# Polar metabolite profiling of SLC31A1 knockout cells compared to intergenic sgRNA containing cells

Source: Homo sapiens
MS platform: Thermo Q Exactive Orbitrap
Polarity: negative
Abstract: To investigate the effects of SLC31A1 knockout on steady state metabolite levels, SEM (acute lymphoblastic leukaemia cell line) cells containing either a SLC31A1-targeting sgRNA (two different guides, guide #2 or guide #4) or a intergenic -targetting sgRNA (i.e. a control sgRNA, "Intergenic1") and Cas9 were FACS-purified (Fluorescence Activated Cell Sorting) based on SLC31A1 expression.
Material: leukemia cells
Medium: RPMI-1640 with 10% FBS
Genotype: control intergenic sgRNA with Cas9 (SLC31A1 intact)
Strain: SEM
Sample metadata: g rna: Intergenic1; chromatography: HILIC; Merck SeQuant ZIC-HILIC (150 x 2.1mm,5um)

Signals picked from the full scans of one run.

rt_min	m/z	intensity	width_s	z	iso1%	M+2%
4.54	160.023	1.3e6	13	-	-	-
4.56	259.096	1.4e6	10	-	-	-
4.56	88.218	1.2e6	11	-	-	-
4.65	275.012	1.2e6	12	-	-	-
4.71	176.018	1.4e6	36	-	-	-
4.71	150.990	1.3e6	8	-	-	-
5.02	302.015	1.4e6	13	-	-	-
5.07	146.007	1.5e6	13	-	-	-
5.46	84.332	1.4e6	8	-	-	-
5.48	261.010	1.2e6	15	-	-	-
5.48	80.965	9.8e5	8	-	-	-
5.48	494.889	8.2e5	53	-	-	-
5.49	123.009	8.7e5	15	-	-	-
5.49	76.970	7.1e5	44	-	-	-
5.53	233.977	5.9e5	18	-	-	-
5.55	154.996	1.4e6	9	-	-	-
5.55	396.934	8.3e5	8	-	-	-
5.57	212.017	4.1e5	21	-	-	-
5.61	245.030	5.7e5	15	-	-	-
5.65	154.962	1.5e6	6	-	-	-
5.65	395.186	1.2e6	16	-	-	-
5.65	244.007	6.6e5	7	-	-	-
5.65	641.946	6.5e5	30	-	-	-
5.65	156.004	3.9e5	9	-	-	-
5.67	394.908	7.4e5	8	-	-	-
5.67	395.052	4.8e5	12	-	-	-
5.67	154.049	4.7e5	30	-	-	-
5.69	154.005	8.4e5	14	-	-	-
5.69	198.041	5.4e5	17	-	-	-
5.69	197.977	5.0e5	25	-	-	-
5.69	211.025	4.9e5	9	-	-	-
5.69	307.969	4.0e5	6	-	-	-
5.71	213.040	5.4e5	18	-	-	-
5.71	205.974	4.1e5	8	-	-	-
5.73	154.962	1.4e6	5	-	-	-
5.73	138.988	6.2e5	15	-	-	-
5.74	380.985	1.1e6	59	-	-	-
5.74	395.989	9.8e5	38	-	-	-
5.74	428.932	6.4e5	33	-	-	-
5.74	151.040	5.8e5	21	-	-	-
